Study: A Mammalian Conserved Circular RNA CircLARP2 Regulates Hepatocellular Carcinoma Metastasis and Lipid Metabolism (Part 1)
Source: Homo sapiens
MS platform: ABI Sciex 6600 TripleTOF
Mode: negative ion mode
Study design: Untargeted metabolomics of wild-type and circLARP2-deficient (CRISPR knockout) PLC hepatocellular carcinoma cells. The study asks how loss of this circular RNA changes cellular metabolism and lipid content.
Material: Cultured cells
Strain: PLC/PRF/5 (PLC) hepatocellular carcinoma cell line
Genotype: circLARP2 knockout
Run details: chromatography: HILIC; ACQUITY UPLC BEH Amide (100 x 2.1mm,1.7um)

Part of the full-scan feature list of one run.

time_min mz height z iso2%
7.21 217.003 2.2e3 - -
7.21 506.103 2.0e3 - -
7.21 183.041 1.9e3 - -
7.21 682.127 1.6e3 - -
7.21 144.030 1.5e3 - -
7.21 387.150 1.5e3 - -
7.21 549.216 1.5e3 - -
7.21 830.102 1.0e3 - -
7.22 759.178 7.1e3 1 19
7.22 219.063 6.7e3 - -
7.22 403.555 5.1e3 2 -
7.22 302.994 4.6e3 1 -
7.22 342.953 4.2e3 - -
7.22 498.042 3.7e3 - -
7.22 321.005 3.6e3 - -
7.22 191.019 3.5e3 - -
7.22 547.029 3.4e3 - -
7.22 511.010 2.4e3 - -
7.22 331.043 2.3e3 - -
7.22 342.093 2.1e3 - -
7.22 188.021 1.9e3 - -
7.22 491.073 1.9e3 - -
7.22 385.034 1.7e3 - -
7.22 362.974 1.6e3 - -
7.22 360.139 1.3e3 - -
7.22 443.126 1.1e3 - -
7.22 806.072 1.1e3 - -
7.23 664.117 4.6e3 - -
7.23 642.158 1.7e3 - -
7.23 171.138 1.2e3 - -
7.24 601.130 6.9e3 1 -
7.24 730.171 6.6e3 - -
7.24 444.091 5.6e3 - -
7.24 400.960 4.2e3 - -
7.24 782.048 1.9e3 - -
7.24 156.927 1.7e3 - -
7.24 675.976 1.4e3 - -
7.24 732.169 1.1e3 - -
7.25 174.937 8.7e3 - -
7.25 638.020 8.0e3 - -
7.25 98.956 6.8e3 - -
7.25 524.049 2.4e3 - -
7.25 543.056 1.8e3 1 -
7.25 256.999 1.3e3 - -
7.25 419.016 1.3e3 - -
7.25 97.960 1.3e3 - -
7.25 869.104 9.9e2 - -
7.26 246.072 2.3e3 - -
7.26 1081.111 2.2e3 - -
7.28 562.034 6.2e3 - -
7.28 431.029 5.2e3 - -
7.28 622.071 1.7e3 - -
7.28 336.058 1.2e3 - -
7.29 923.358 2.4e3 1 -
7.30 674.996 1.2e3 - -
7.31 578.984 8.5e3 - -
7.31 563.126 3.9e3 - -
7.31 704.047 2.0e3 - -
7.32 805.040 2.9e3 - -
7.32 614.057 2.5e3 - -
7.32 1012.227 2.5e3 - -
7.32 579.980 2.0e3 - -
7.32 260.088 2.0e3 - -
7.32 658.947 2.0e3 - -
7.32 708.020 2.0e3 - -
7.32 611.092 2.0e3 - -
7.32 596.991 1.2e3 - -
7.33 788.967 7.1e3 - -
7.33 1032.044 4.9e3 - -
7.33 610.245 3.9e3 - -
7.33 631.069 3.8e3 - -
7.33 711.024 3.2e3 - -
7.33 111.021 2.7e3 - -
7.33 962.112 1.6e3 - -
7.34 605.166 6.5e3 - -
7.34 229.007 5.6e3 - -
7.34 610.195 3.0e3 - -
7.34 61.990 2.0e3 - -
7.34 691.012 2.0e3 - -
7.35 610.209 3.5e3 - -
7.35 633.061 2.2e3 - -
7.36 610.171 2.3e3 - -
7.37 711.056 5.0e3 - -
7.37 630.051 4.3e3 - -
7.37 203.067 3.6e3 - -
7.37 666.044 1.6e3 - -
7.38 563.033 5.9e3 1 -
7.38 428.030 5.6e3 - -
7.38 663.039 3.6e3 - -
7.39 487.098 5.4e3 - -
7.39 963.130 3.4e3 - -
7.39 178.884 1.9e3 - -
7.39 563.119 1.9e3 - -
7.39 473.045 1.2e3 - -
7.39 623.069 1.1e3 - -
7.40 264.933 3.6e3 - -
7.40 487.059 1.2e3 - -
7.41 259.019 5.6e3 - -
7.41 526.109 4.9e3 - -
7.41 282.940 2.5e3 - -
7.41 432.092 1.7e3 - -
7.42 816.207 7.6e3 - -
7.42 301.033 4.9e3 - -
7.42 619.246 2.0e3 - -
7.42 334.122 1.9e3 - -
7.42 330.970 1.7e3 - -
7.42 190.952 1.7e3 - -
7.42 204.033 1.6e3 - -
7.42 368.060 1.4e3 - -
7.42 260.092 1.1e3 - -
7.42 230.011 1.0e3 - -
7.42 342.916 9.6e2 - -
7.43 296.036 6.1e3 - -
7.43 247.039 5.2e3 - -
7.43 183.039 2.0e3 - -
7.43 222.978 1.6e3 - -
7.45 61.988 6.8e3 - -
7.45 424.046 4.8e3 - -
7.45 191.020 3.8e3 - -
7.45 195.051 2.7e3 - -
7.45 115.003 2.4e3 - -
7.45 469.103 1.9e3 - -
7.45 395.129 1.1e3 - -
7.45 480.030 1.1e3 - -
7.46 145.062 3.2e3 - -
7.46 425.076 2.6e3 - -
7.46 698.130 1.6e3 - -
7.46 248.025 1.1e3 - -
7.46 74.024 1.1e3 - -
7.47 261.054 6.3e3 - -
7.47 168.989 2.7e3 - -
7.47 209.058 1.5e3 - -
7.48 241.046 6.6e3 - -
7.48 534.121 5.9e3 - -
7.48 520.109 5.1e3 1 -
7.48 581.181 4.5e3 - -
7.48 635.123 4.3e3 - -
7.48 343.017 4.2e3 - -
7.48 460.081 4.0e3 1 -
7.48 662.100 3.8e3 - -
7.48 211.002 3.2e3 - -
7.48 445.054 3.1e3 - -
7.48 291.093 2.9e3 - -
7.48 212.962 2.9e3 1 -
7.48 415.041 2.7e3 1 -
7.48 183.077 2.6e3 - -
7.48 388.064 2.6e3 - -
7.48 430.074 1.4e3 - -
7.49 157.123 2.3e3 - -
7.49 485.085 2.3e3 - -
7.49 609.078 1.3e3 - -
7.51 563.033 7.2e3 1 -
7.51 621.086 6.0e3 - -
7.51 856.144 3.3e3 - -
7.51 273.038 1.6e3 - -
7.52 643.026 5.8e3 - -
7.53 969.053 4.8e3 - -
7.53 798.065 4.0e3 - -
7.53 569.126 2.8e3 - -
7.53 380.999 2.0e3 - -
7.53 453.029 1.8e3 - -
7.53 1154.075 1.6e3 - -
7.53 574.051 1.4e3 - -
7.54 1131.094 7.8e3 1 -
7.54 452.036 6.3e3 - -
7.54 401.731 4.0e3 - -
7.54 969.032 3.1e3 - -
7.55 384.983 6.5e3 - -
7.55 697.095 5.0e3 - -
7.55 629.063 4.2e3 - -
7.55 1153.092 4.1e3 - -
7.55 768.126 3.4e3 - -
7.55 573.029 3.0e3 - -
7.55 1175.078 2.0e3 - -
7.56 192.020 8.4e3 - -
7.56 289.994 5.6e3 - -
7.56 632.099 3.3e3 - -
7.57 645.013 6.5e3 1 -
7.57 120.978 1.8e3 - -
7.57 654.080 1.8e3 - -
7.57 798.103 1.5e3 - -
7.57 141.012 1.2e3 - -
7.58 96.970 8.6e3 - -
7.58 535.042 5.2e3 - -
7.58 467.090 4.2e3 - -
7.58 452.041 3.5e3 - -
7.58 238.895 3.3e3 - -
7.58 591.045 2.0e3 - -
7.58 591.023 2.0e3 - -
7.58 198.919 1.6e3 - -
7.58 564.031 1.6e3 - -
7.60 669.034 3.7e3 - -
7.60 522.046 1.8e3 - -
7.60 619.062 1.0e3 - -
7.60 443.048 9.7e2 - -
7.61 622.071 4.8e3 - -
7.61 485.080 3.4e3 - -
7.61 581.039 3.2e3 - -
7.61 917.063 1.6e3 - -
7.61 632.070 1.2e3 - -
7.62 608.078 6.9e3 - -
7.62 564.043 3.4e3 - -
7.62 325.035 2.9e3 - -
7.62 462.092 2.5e3 - -
7.62 343.021 1.8e3 - -
7.62 333.059 1.7e3 - -
7.62 381.116 1.7e3 - -
7.62 398.021 1.4e3 - -
7.62 78.720 9.5e2 - -
7.63 351.107 4.9e3 - -
7.63 110.988 4.5e3 - -
7.63 402.084 4.1e3 1 -
7.63 472.062 3.8e3 - -
7.63 558.067 3.5e3 - -
7.63 554.040 1.9e3 - -
7.63 541.047 1.4e3 - -
7.63 440.044 1.4e3 - -
7.63 677.095 1.2e3 - -
7.63 459.033 1.1e3 - -
7.63 473.047 1.0e3 - -
7.64 835.286 7.1e3 - -
7.64 401.007 6.6e3 - -
7.64 380.015 4.0e3 - -
7.64 382.997 2.7e3 - -
7.64 495.042 2.6e3 - -
7.64 567.134 2.1e3 - -
7.64 538.037 1.9e3 - -
7.64 232.009 1.7e3 - -
7.64 648.070 1.6e3 - -
7.64 171.138 1.6e3 - -
7.64 212.963 1.5e3 - -
7.64 422.951 1.5e3 - -
7.64 370.054 1.4e3 - -
7.64 614.105 1.1e3 - -
7.64 661.065 1.0e3 - -
7.65 313.045 4.0e3 1 -
7.65 273.037 3.2e3 - -
7.65 432.088 2.3e3 - -
7.65 188.962 1.7e3 - -
7.65 183.041 1.6e3 - -
7.65 481.068 1.6e3 - -
7.65 613.132 1.5e3 - -
7.65 132.031 1.2e3 - -
7.65 136.963 1.2e3 - -
7.65 227.066 9.9e2 - -
7.67 247.040 4.3e3 - -
7.67 417.012 3.9e3 1 -
7.67 530.066 3.2e3 1 -
7.67 260.042 2.6e3 - -
7.67 399.973 2.1e3 - -
7.67 435.042 1.9e3 1 -
7.67 330.969 9.3e2 - -
7.68 524.111 8.0e3 1 37
7.68 497.099 4.4e3 1 17
7.68 536.069 2.6e3 - -
7.68 296.036 1.5e3 - -
7.69 446.106 6.1e3 - -
7.69 408.126 4.0e3 - -
7.69 939.110 2.6e3 - -
7.69 469.560 2.3e3 - -
7.69 609.087 1.5e3 - -
7.69 541.056 9.7e2 - -
7.69 230.015 9.3e2 - -
7.70 483.083 3.2e3 1 -
7.70 572.111 2.7e3 - -
7.70 1199.549 2.0e3 - -
7.70 282.040 1.2e3 - -
7.70 327.003 1.1e3 - -
7.70 602.042 9.6e2 - -
7.71 470.043 5.8e3 1 -
7.71 195.050 2.4e3 - -
7.71 572.117 2.3e3 - -
7.71 474.181 1.7e3 1 -
7.71 503.125 1.3e3 - -
7.71 368.056 1.2e3 - -
7.71 435.116 1.0e3 - -
7.73 629.135 6.0e3 - -
7.73 331.042 2.9e3 - -
7.73 322.043 2.4e3 - -
7.73 447.120 2.3e3 - -
7.73 150.980 2.1e3 - -
7.73 199.002 2.0e3 - -
7.73 146.045 1.8e3 - -
7.73 204.033 1.7e3 - -
7.73 659.255 1.7e3 - -
7.73 236.987 1.6e3 - -
7.73 296.040 1.6e3 - -
7.73 306.076 1.4e3 - -
7.73 344.108 1.3e3 - -
7.73 544.043 1.0e3 - -
7.74 133.014 7.8e3 - -
7.74 61.989 7.8e3 - -
7.74 562.048 5.9e3 - -
7.74 470.049 5.7e3 1 -
7.74 580.059 4.4e3 - -
7.74 493.025 3.1e3 1 -
7.74 371.030 2.3e3 - -
7.74 332.109 1.9e3 - -
7.74 204.037 1.6e3 - -
7.74 358.126 1.4e3 - -
7.74 516.055 1.2e3 - -
7.74 573.056 1.1e3 - -
7.74 514.066 9.2e2 - -
7.75 271.999 7.3e3 - -
7.75 246.967 3.1e3 - -
7.75 154.062 3.1e3 - -
7.75 346.123 2.8e3 - -
7.75 228.957 2.3e3 - -
7.75 979.123 2.1e3 1 -
7.75 462.100 1.5e3 - -
7.75 399.010 1.5e3 - -
7.75 569.124 1.3e3 - -
7.75 718.099 1.3e3 - -
7.76 489.053 6.0e3 1 -
7.76 560.082 4.6e3 1 -
7.76 583.059 3.0e3 - -
7.76 337.001 2.9e3 - -
7.76 581.047 2.4e3 1 -
7.76 441.999 1.2e3 - -
7.76 300.980 1.2e3 - -
7.76 458.088 1.1e3 - -
7.76 568.065 1.0e3 - -
7.76 940.093 9.8e2 - -
7.77 429.021 5.0e3 1 -
7.77 132.030 9.9e2 - -
7.79 338.988 4.7e3 1 -
7.79 519.049 3.7e3 - -
7.79 510.095 2.2e3 - -
7.79 254.991 1.5e3 - -
7.80 425.080 5.0e3 - -
7.80 141.016 3.6e3 - -
7.80 448.006 1.6e3 - -
7.80 431.140 1.6e3 - -
7.80 128.036 1.2e3 - -
7.80 370.051 1.1e3 - -
7.80 617.133 1.0e3 - -
7.80 171.138 9.5e2 - -
7.81 226.942 7.8e3 - -
7.81 468.032 7.4e3 - -
7.81 491.013 4.4e3 1 -
7.81 244.953 4.1e3 1 -
7.81 156.937 3.2e3 - -
7.81 406.047 2.5e3 1 -
7.81 205.035 2.0e3 - -
7.81 438.022 1.8e3 - -
7.81 380.013 1.5e3 - -
7.81 396.991 1.2e3 - -
7.81 411.009 9.8e2 - -
7.82 336.973 6.6e3 - -
7.82 439.983 1.7e3 - -
7.82 243.064 1.6e3 - -
7.82 376.916 1.4e3 - -
7.82 394.923 1.1e3 - -
7.82 572.975 1.0e3 - -
7.82 527.040 9.5e2 1 -
7.82 358.950 9.2e2 - -
7.83 629.054 8.0e3 - -
7.83 497.003 3.6e3 - -
7.83 246.940 3.6e3 - -
7.83 224.981 1.0e3 - -
7.85 401.013 5.7e3 - -
7.85 592.022 4.9e3 - -
7.85 626.906 4.5e3 - -
7.85 196.978 3.2e3 - -
7.85 352.968 2.7e3 - -
7.85 522.045 2.1e3 - -
7.85 558.989 1.9e3 1 -
7.85 676.959 1.7e3 - -
7.85 373.049 1.7e3 - -
7.85 940.860 1.6e3 - -
7.85 466.954 1.4e3 - -
7.85 642.880 1.4e3 - -
7.85 917.074 1.3e3 - -
7.85 796.056 1.3e3 - -
7.85 739.977 1.2e3 - -
7.85 589.053 1.2e3 - -
7.85 664.118 1.1e3 - -
7.85 386.989 1.1e3 - -
7.86 332.107 6.9e3 - -
7.86 312.948 5.5e3 1 -
7.86 615.002 5.3e3 - -
7.86 592.027 5.3e3 - -
7.86 774.075 3.9e3 - -
7.86 338.067 3.4e3 - -
7.86 272.957 2.4e3 - -
7.86 500.903 1.6e3 - -
7.86 192.991 1.5e3 - -
7.86 717.997 1.4e3 - -
7.86 624.900 1.2e3 - -
7.86 606.892 1.1e3 - -
7.86 998.216 1.0e3 - -
7.86 638.033 1.0e3 - -
7.87 476.959 8.2e3 1 -
7.87 247.056 6.0e3 - -
7.87 446.948 4.5e3 - -
7.87 317.029 4.1e3 - -
7.87 518.913 2.0e3 - -
7.87 956.099 1.7e3 - -
7.87 176.935 1.2e3 - -
7.87 504.085 1.2e3 - -
